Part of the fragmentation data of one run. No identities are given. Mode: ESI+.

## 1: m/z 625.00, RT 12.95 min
m/z  I
133.086  153
177.113  96
466.319  135
488.332  812
488.834  442
489.336  126
510.345  999
510.847  533
511.348  155
525.288  86
532.358  221
532.860  121
569.315  121
613.341  123

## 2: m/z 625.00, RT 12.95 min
m/z  I
133.086  168
177.113  108
466.318  223
466.821  118
488.332  999
488.834  537
489.336  156
510.345  765
510.847  412
511.348  126
525.288  100
532.359  126
569.315  134
613.341  132

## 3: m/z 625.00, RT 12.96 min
m/z  I
89.060  91
133.086  162
177.112  102
466.318  340
466.820  163
488.331  999
488.834  519
489.335  158
510.345  473
510.847  263
511.348  77
525.288  92
569.314  121
613.340  110

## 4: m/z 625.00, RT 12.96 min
m/z  I
89.060  96
133.086  194
177.112  110
466.318  490
466.820  252
467.322  75
488.331  999
488.833  516
489.336  152
510.344  307
510.846  160
525.288  101
569.314  129
613.340  111

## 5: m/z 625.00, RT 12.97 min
m/z  I
89.060  128
133.086  257
177.113  162
466.318  751
466.820  390
467.322  118
488.331  999
488.833  521
489.335  142
510.345  195
510.847  111
525.287  119
569.314  141
613.340  125

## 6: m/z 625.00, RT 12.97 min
m/z  I
89.060  164
133.086  340
177.112  218
444.306  150
466.318  999
466.820  510
467.322  138
488.331  790
488.834  427
489.336  119
510.344  115
525.288  135
569.314  145
613.341  119

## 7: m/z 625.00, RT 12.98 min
m/z  I
89.060  189
133.086  370
177.112  257
221.139  105
341.341  151
385.368  119
444.306  228
466.318  999
466.821  505
467.323  137
488.332  499
488.833  261
525.287  111
569.315  131

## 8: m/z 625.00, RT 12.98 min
m/z  I
89.060  218
133.086  468
177.112  298
221.139  116
341.341  187
385.367  153
444.306  329
444.806  160
466.318  999
466.820  494
467.322  136
488.331  333
488.833  154
525.288  113

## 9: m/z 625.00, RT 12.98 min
m/z  I
89.060  323
133.086  720
177.112  476
201.047  154
221.138  186
279.093  163
341.342  293
385.367  252
444.305  528
444.807  270
466.318  999
466.820  484
488.332  210

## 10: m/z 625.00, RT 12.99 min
m/z  I
89.060  425
117.091  183
133.086  999
177.112  647
201.047  189
221.138  252
265.164  185
279.094  200
341.341  445
385.367  314
444.306  651
444.807  324
466.318  719
466.820  369

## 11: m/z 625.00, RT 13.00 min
m/z  I
89.060  438
117.091  179
133.086  999
177.112  654
201.047  314
221.138  237
265.165  178
279.093  298
341.342  408
385.367  311
444.306  378
444.807  178
466.318  168
574.386  191

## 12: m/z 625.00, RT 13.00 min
m/z  I
89.060  462
100.076  146
117.092  179
133.086  999
177.112  615
201.047  205
221.138  229
265.165  185
279.093  199
341.341  420
385.367  303
444.305  184
574.387  208

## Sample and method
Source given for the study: cover crops
Sample: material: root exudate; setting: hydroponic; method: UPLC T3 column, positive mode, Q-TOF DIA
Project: CoverCrop RootExudates LCMS/MS DIA
